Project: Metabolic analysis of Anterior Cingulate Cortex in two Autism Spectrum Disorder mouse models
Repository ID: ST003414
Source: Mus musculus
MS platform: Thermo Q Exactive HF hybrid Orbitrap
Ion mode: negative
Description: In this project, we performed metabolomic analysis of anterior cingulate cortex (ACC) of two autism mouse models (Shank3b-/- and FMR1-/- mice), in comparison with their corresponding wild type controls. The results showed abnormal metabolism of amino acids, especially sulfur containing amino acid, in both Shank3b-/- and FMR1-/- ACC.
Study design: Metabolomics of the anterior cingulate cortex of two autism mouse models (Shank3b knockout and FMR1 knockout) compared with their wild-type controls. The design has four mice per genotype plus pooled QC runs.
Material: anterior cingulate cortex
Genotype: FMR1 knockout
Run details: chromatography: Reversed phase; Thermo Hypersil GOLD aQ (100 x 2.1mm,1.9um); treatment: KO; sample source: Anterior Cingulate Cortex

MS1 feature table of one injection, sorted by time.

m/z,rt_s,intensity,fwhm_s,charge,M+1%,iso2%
115.916,632,1.4e5,6,-,-,-
235.911,633,1.2e5,8,-,-,-
115.942,633,1.8e5,4,-,-,-
301.160,633,1.3e5,4,-,-,-
1285.646,633,1.2e5,5,-,-,-
115.923,634,2.3e5,2,-,-,-
116.931,634,1.3e5,2,-,-,-
1251.260,635,1.4e5,4,-,-,-
115.916,635,1.3e5,14,-,-,-
116.952,635,1.7e5,7,-,-,-
236.041,635,1.3e5,14,-,-,-
1250.926,636,1.5e5,5,-,-,-
243.161,638,6.4e5,5,1,16,-
160.939,638,2.2e5,2,-,-,-
201.150,638,2.1e5,4,-,-,-
115.924,639,2.6e5,2,-,-,-
116.931,639,1.6e5,1,-,-,-
1063.864,639,1.1e5,4,-,-,-
1063.528,639,1.2e5,4,-,-,-
115.942,639,1.8e5,4,-,-,-
115.899,640,2.8e5,4,-,-,-
116.906,640,1.7e5,3,-,-,-
235.909,640,1.1e5,4,-,-,-
533.225,640,1.1e5,3,-,-,-
173.119,641,2.5e5,4,1,14,-
205.124,641,1.0e5,5,-,-,-
115.899,642,2.8e5,3,-,-,-
116.907,642,1.7e5,3,-,-,-
115.944,642,2.8e5,4,-,-,-
116.952,642,1.7e5,5,-,-,-
498.193,642,1.2e5,5,-,-,-
295.123,644,1.3e5,4,-,-,-
235.906,644,1.1e5,4,-,-,-
236.037,644,1.0e5,2,-,-,-
115.898,644,2.9e5,5,-,-,-
116.931,645,1.4e5,2,-,-,-
115.923,645,2.5e5,2,-,-,-
141.093,645,1.5e5,10,-,-,-
255.070,645,2.1e5,4,-,-,-
115.944,646,3.0e5,2,-,-,-
116.932,647,1.5e5,2,-,-,-
236.076,647,1.1e5,4,-,-,-
115.900,648,2.4e5,4,-,-,-
116.907,648,1.4e5,4,-,-,-
115.917,649,1.4e5,7,-,-,-
160.939,649,2.3e5,11,-,-,-
213.150,649,2.0e5,9,-,-,-
185.119,650,1.7e5,6,-,-,-
115.916,650,1.6e5,16,-,-,-
259.109,650,1.8e5,3,-,-,-
293.098,650,1.0e5,4,-,-,-
235.910,651,1.1e5,7,-,-,-
115.925,651,2.5e5,7,-,-,-
116.934,652,1.3e5,9,-,-,-
223.029,652,2.6e5,4,-,-,-
220.102,652,1.5e5,4,-,-,-
115.898,653,3.0e5,5,1,12,-
115.917,653,1.4e5,5,-,-,-
236.039,654,1.2e5,4,-,-,-
202.091,655,3.8e5,4,-,-,-
115.943,655,3.1e5,3,-,-,-
116.951,655,1.9e5,12,-,-,-
115.900,656,2.7e5,4,-,-,-
116.907,656,1.6e5,2,-,-,-
236.097,656,1.5e5,4,-,-,-
116.906,657,1.8e5,3,-,-,-
369.229,658,1.1e6,4,1,23,-
177.093,658,4.1e5,5,1,12,-
193.087,658,1.4e5,5,-,-,-
115.916,658,1.5e5,10,-,-,-
1154.568,659,1.1e5,3,-,-,-
160.939,659,2.4e5,7,-,-,-
349.203,660,1.2e5,9,-,-,-
187.134,662,1.2e5,4,-,-,-
188.112,662,1.7e5,3,-,-,-
236.039,662,1.2e5,31,-,-,-
236.079,663,2.8e5,3,-,-,-
116.953,663,1.6e5,8,-,-,-
367.213,663,1.8e5,11,-,-,-
160.975,664,1.0e5,8,-,-,-
222.078,666,2.2e5,5,-,-,-
115.943,666,3.3e5,16,1,13,-
115.916,666,1.6e5,9,-,-,-
173.119,668,1.6e5,9,-,-,-
115.945,669,2.1e5,3,-,-,-
324.219,669,1.0e5,5,-,-,-
353.234,670,2.3e5,4,1,25,-
232.935,670,1.4e5,171,-,-,-
115.917,670,1.6e5,12,-,-,-
315.176,670,2.1e5,4,-,-,-
115.945,672,2.4e5,3,-,-,-
116.907,673,1.7e5,5,-,-,-
299.027,673,1.1e5,4,-,-,-
369.229,674,5.0e5,5,1,24,-
212.076,674,6.4e5,5,1,11,-
213.150,675,1.4e5,12,-,-,-
383.256,676,5.2e5,5,1,21,-
323.235,676,5.1e5,5,1,19,-
115.917,677,1.7e5,11,-,-,-
333.208,679,3.4e5,5,1,24,-
315.197,679,3.2e5,5,1,26,-
283.192,679,1.4e5,9,-,-,-
1069.196,679,1.4e5,6,3,183,-
351.219,679,1.1e6,4,1,19,-
257.177,679,2.2e5,6,1,19,-
327.219,679,1.1e5,14,-,-,-
641.516,680,1.0e5,5,-,-,-
115.917,681,1.6e5,7,-,-,-
209.119,681,1.1e5,6,-,-,-
215.166,681,3.2e5,4,1,16,-
329.234,682,3.8e5,5,1,20,-
207.140,682,1.7e5,5,-,-,-
115.944,682,3.3e5,4,-,-,-
116.952,682,2.0e5,4,-,-,-
160.974,682,1.0e5,4,-,-,-
115.899,683,2.8e5,3,-,-,-
116.907,683,1.9e5,3,-,-,-
160.939,684,2.6e5,16,-,-,-
115.943,686,3.2e5,6,-,-,-
116.951,686,1.9e5,6,-,-,-
256.192,686,1.4e5,3,-,-,-
189.129,688,4.7e5,4,1,17,-
271.207,688,2.9e5,4,1,22,-
705.300,688,1.2e5,3,-,-,-
233.119,688,9.0e5,4,1,16,-
251.129,688,1.7e5,4,-,-,-
451.144,688,1.4e5,3,-,-,-
115.898,689,3.3e5,7,-,-,-
116.906,689,2.0e5,12,-,-,-
269.176,689,1.1e5,5,-,-,-
116.934,689,1.1e5,7,-,-,-
115.899,690,3.3e5,5,-,-,-
386.256,690,1.5e5,10,-,-,-
383.245,690,1.7e5,4,-,-,-
227.166,690,2.0e5,6,-,-,-
269.086,691,2.3e5,4,-,-,-
388.272,691,2.7e5,11,1,21,-
115.944,692,3.2e5,3,-,-,-
115.943,694,3.2e5,3,-,-,-
187.134,695,4.2e5,4,1,11,-
115.898,695,3.3e5,3,-,-,-
241.164,695,1.0e5,13,-,-,-
1402.970,695,2.5e5,5,-,-,-
1122.172,696,1.3e5,3,-,-,-
1402.721,696,1.3e5,4,2,162,-
1403.470,696,1.7e5,6,-,-,-
115.916,697,1.7e5,17,-,-,-
1122.573,697,1.2e5,4,-,-,-
1403.970,697,1.2e5,6,-,-,-
1122.374,697,1.3e5,5,-,-,-
240.161,697,6.6e5,15,-,-,-
251.166,697,3.0e5,4,1,20,-
115.945,698,3.1e5,1,-,-,-
214.875,698,1.1e5,146,-,-,-
370.070,699,2.3e5,4,2,48,-
287.224,699,1.3e5,6,-,-,-
160.972,699,1.1e5,16,-,-,-
323.154,699,1.1e5,4,-,-,-
236.039,699,1.1e5,18,-,-,-
115.943,699,3.3e5,3,1,12,-
116.951,699,2.0e5,10,-,-,-
155.108,699,1.4e5,5,-,-,-
199.134,700,2.0e5,4,-,-,-
241.145,701,3.4e5,18,1,17,-
353.234,701,3.5e5,6,-,-,-
116.907,701,1.8e5,3,-,-,-
115.945,701,2.8e5,2,-,-,-
115.917,701,1.7e5,19,-,-,-
593.132,702,2.2e5,4,1,32,-
160.900,702,1.1e5,4,-,-,-
115.926,703,1.6e5,6,-,-,-
329.191,703,2.0e5,4,-,-,-
791.336,705,1.0e5,3,1,40,-
339.230,705,2.1e5,5,1,22,-
445.188,708,4.2e5,5,1,28,-
201.150,710,2.1e5,4,-,-,-
116.951,710,1.8e5,6,-,-,-
115.900,711,2.5e5,2,-,-,-
351.219,712,1.0e6,5,1,20,-
220.147,712,6.3e5,4,-,-,-
393.102,712,3.3e5,4,1,27,-
160.939,712,2.7e5,7,-,-,-
195.140,713,3.9e5,4,-,-,-
213.150,713,1.7e5,5,-,-,-
115.916,713,1.6e5,7,-,-,-
239.130,713,4.6e5,3,1,13,-
271.192,714,1.9e5,5,-,-,-
249.150,714,1.3e5,4,-,-,-
160.974,715,1.2e5,10,-,-,-
333.208,715,4.1e5,4,1,21,-
315.197,715,4.1e5,3,1,23,-
233.119,715,1.8e5,3,-,-,-
309.172,716,1.8e5,4,-,-,-
289.032,716,1.3e5,55,-,-,-
332.043,716,1.1e5,51,-,-,-
318.778,716,1.1e5,47,-,-,-
234.821,716,1.5e5,66,-,-,-
190.075,717,1.9e5,38,-,-,-
316.780,717,9.4e5,58,-,-,-
349.203,717,4.8e5,5,1,19,-
229.182,717,2.0e5,4,-,-,-
299.777,717,1.6e5,50,1,32,-
377.234,717,1.6e5,6,-,-,-
261.861,717,1.3e5,61,-,-,-
314.786,718,1.5e5,45,-,-,-
187.134,718,1.5e5,9,-,-,-
144.924,718,1.2e5,89,-,-,-
377.201,718,5.9e5,4,1,20,-
115.898,718,4.3e5,6,-,-,-
308.042,718,1.6e5,67,-,-,-
157.945,718,1.4e5,96,-,-,-
327.219,718,1.2e5,15,-,-,-
136.892,719,9.7e5,117,-,-,-
131.945,719,4.7e5,212,-,-,-
317.780,719,3.3e5,56,-,-,-
420.252,719,2.5e5,4,1,30,-
270.208,719,2.1e5,3,-,-,-
197.023,719,1.7e5,72,-,-,-
279.128,719,1.2e5,8,-,-,-
203.947,719,9.7e5,276,-,-,-
506.198,719,5.7e5,4,1,33,-
260.861,719,4.7e5,71,-,-,-
242.851,719,3.4e5,64,-,-,-
199.852,719,3.9e5,110,-,-,-
115.916,720,2.0e5,18,-,-,-
116.953,720,1.9e5,5,-,-,-
376.217,720,1.3e5,8,-,-,-
115.900,720,3.4e5,10,-,-,-
223.019,720,1.6e5,66,-,-,-
274.877,720,2.4e5,50,-,-,-
258.865,720,1.6e5,63,-,-,-
160.899,720,1.3e5,31,-,-,-
211.135,720,1.2e5,5,-,-,-
283.192,721,2.9e5,7,1,19,-
344.881,721,1.5e5,52,-,-,-
245.176,721,2.2e5,5,-,-,-
259.865,721,1.5e5,66,-,-,-
325.149,722,4.1e5,10,1,20,-
375.219,722,1.8e5,21,-,-,-
367.213,722,1.4e5,6,-,-,-
343.884,722,1.2e5,44,-,-,-
214.860,722,6.4e5,71,-,-,-
118.927,722,4.0e5,166,-,-,-
160.973,722,1.3e5,10,-,-,-
201.860,723,9.6e5,265,-,-,-
218.853,723,3.9e5,49,-,-,-
202.950,723,1.7e5,150,-,-,-
132.901,723,1.7e5,88,-,-,-
287.039,723,1.4e5,64,-,-,-
137.892,723,1.3e5,54,-,-,-
319.065,724,1.7e5,55,-,-,-
228.876,724,1.0e5,23,-,-,-
239.034,724,1.0e5,58,-,-,-
230.870,724,9.8e5,259,-,-,-
135.895,724,3.8e5,94,-,-,-
115.943,724,3.8e5,4,-,-,-
249.117,724,3.0e5,3,-,-,-
562.126,724,2.5e5,4,1,30,-
162.935,724,2.2e5,87,-,-,-
421.144,724,1.9e5,5,-,-,-
510.093,724,1.8e5,4,-,-,-
238.038,724,1.3e5,59,-,-,-
610.017,724,1.3e5,5,-,-,-
612.191,724,1.2e5,4,-,-,-
111.297,725,8.2e5,5,-,-,-
485.092,725,7.6e5,4,1,40,-
511.089,725,7.3e5,4,1,33,-
218.959,725,5.6e5,243,-,-,-
241.181,725,4.8e5,5,1,14,-
555.096,725,4.6e5,4,1,38,-
611.015,725,4.2e5,4,1,39,14
499.178,725,3.7e5,4,1,32,-
111.300,725,3.5e5,5,-,-,-
217.962,725,2.8e5,143,-,-,-
498.181,725,2.6e5,4,-,-,-
554.099,725,2.6e5,4,-,-,-
202.858,725,2.5e5,252,-,-,-
599.103,725,2.4e5,4,1,43,-
231.870,725,2.1e5,252,-,-,-
177.017,725,2.0e5,226,-,-,-
252.929,725,1.8e5,22,-,-,-
598.107,725,1.6e5,4,-,-,-
587.193,725,1.6e5,5,-,-,-
586.196,725,1.4e5,4,-,-,-
543.185,725,1.2e5,4,-,-,-
141.929,725,9.3e5,339,-,-,-
585.018,725,4.2e5,4,1,46,15
265.109,725,2.5e5,5,-,-,-
242.962,725,2.4e5,81,-,-,-
111.548,725,2.4e5,5,-,-,-
569.112,725,1.3e5,4,-,-,-
779.326,725,1.1e5,3,-,-,-
542.188,725,1.0e5,4,-,-,-
244.955,726,1.0e6,197,-,-,-
543.298,726,6.5e5,4,1,40,-
115.898,726,3.9e5,8,-,-,-
175.021,726,3.9e5,291,-,-,-
457.205,726,2.0e5,5,-,-,-
245.955,726,2.0e5,83,-,-,-
119.925,726,1.9e5,114,-,-,-
273.150,726,1.2e5,3,-,-,-
309.172,726,7.9e5,3,1,17,-
140.931,726,2.1e5,229,-,-,-
245.155,726,1.2e5,5,-,-,-
160.900,726,1.1e5,3,-,-,-
161.936,726,1.1e6,550,1,12,-
198.865,726,4.4e5,258,-,-,-
333.086,726,3.3e5,3,-,-,-
297.048,726,2.8e5,4,-,-,-
335.081,726,1.1e5,3,-,-,-
334.084,727,4.1e5,4,-,-,-
115.944,727,4.0e5,12,-,-,-
331.250,727,2.9e5,4,-,-,-
239.127,727,2.4e5,4,-,-,-
200.174,727,1.2e5,647,-,-,-
1165.043,727,1.2e5,5,2,157,-
215.166,727,2.0e5,4,-,-,-
115.916,727,1.7e5,11,-,-,-
259.050,727,1.1e5,59,-,-,-
932.234,727,9.9e4,3,-,-,-
353.234,728,4.7e5,4,-,-,-
283.102,728,3.2e5,3,-,-,-
321.058,728,1.6e5,47,-,-,-
230.939,728,1.2e6,149,-,-,-
287.224,728,8.5e5,4,1,18,-
115.943,728,3.3e5,3,-,-,-
116.951,728,1.9e5,3,-,-,-
222.023,728,1.8e5,89,-,-,-
160.972,728,1.1e5,3,-,-,-
235.122,728,1.2e5,4,-,-,-
223.135,729,1.2e5,5,-,-,-
354.238,729,1.2e5,4,-,-,-
196.027,730,1.6e5,108,-,-,-
278.050,730,1.3e5,73,-,-,-
309.038,730,1.2e5,46,-,-,-
351.218,730,5.4e5,10,1,19,-
231.939,730,2.4e5,168,-,-,-
381.265,730,1.1e5,4,-,-,-
377.201,731,1.4e5,6,-,-,-
454.228,731,1.3e5,4,-,-,-
213.150,732,1.5e5,7,-,-,-
225.063,732,1.5e5,3,-,-,-
169.124,732,1.5e5,7,-,-,-
370.261,732,1.2e5,6,-,-,-
290.070,732,1.2e5,7,-,-,-
224.028,733,5.4e5,4,-,-,-
225.026,733,4.2e5,4,-,-,-
240.059,733,3.0e5,5,-,-,-
241.057,733,2.2e5,4,-,-,-
116.952,733,2.2e5,12,-,-,-
160.974,733,1.3e5,6,-,-,-
227.166,733,1.1e5,4,-,-,-
323.154,733,1.2e5,3,-,-,-
276.054,733,6.9e5,168,-,-,-
173.955,733,4.3e5,32,-,-,-
841.383,733,3.1e5,5,-,-,-
278.926,733,1.3e5,23,-,-,-
934.592,733,1.0e5,3,-,-,-
234.043,734,3.4e5,203,-,-,-
211.135,734,2.1e5,4,-,-,-
189.037,734,1.7e5,58,-,-,-
209.119,734,1.3e5,5,-,-,-
202.039,734,1.2e5,7,-,-,-
322.933,734,1.0e5,17,-,-,-
935.038,734,4.0e5,5,-,-,-
1055.662,734,2.4e5,9,-,-,-
247.059,734,1.7e5,11,-,-,-
310.025,734,1.7e5,9,-,-,-
888.925,734,1.7e5,6,-,-,-
764.623,734,1.7e5,4,-,-,-
173.028,734,1.5e5,239,-,-,-
1210.396,734,1.2e5,3,-,-,-
888.504,734,4.0e5,5,-,-,-
993.212,734,3.2e5,5,-,-,-
888.663,734,3.0e5,5,-,-,-
934.648,734,2.3e5,7,-,-,-
941.308,734,2.1e5,3,-,-,-
175.952,734,2.1e5,24,-,-,-
1299.126,734,1.8e5,6,-,-,-
100.926,735,9.3e5,268,-,-,-
885.720,735,6.2e5,4,-,-,-
989.863,735,5.4e5,5,-,-,-
174.025,735,4.0e5,288,-,-,-
1052.043,735,4.0e5,4,-,-,-
1051.793,735,3.9e5,5,-,-,-
882.776,735,3.9e5,4,-,-,-
1122.180,735,3.7e5,3,-,-,-
986.691,735,3.5e5,4,-,-,-
938.089,735,2.9e5,6,-,-,-
1051.729,735,2.8e5,6,2,87,-
1048.170,735,2.6e5,6,-,-,-
801.317,735,2.4e5,6,-,-,-
993.093,735,2.4e5,7,-,-,-
156.945,735,2.3e5,13,-,-,-
307.159,735,2.2e5,4,-,-,-
1122.245,735,2.1e5,6,-,-,-
891.659,735,1.9e5,7,-,-,-
152.020,735,1.9e5,14,-,-,-
801.412,735,1.8e5,5,-,-,-
188.040,735,1.7e5,104,-,-,-
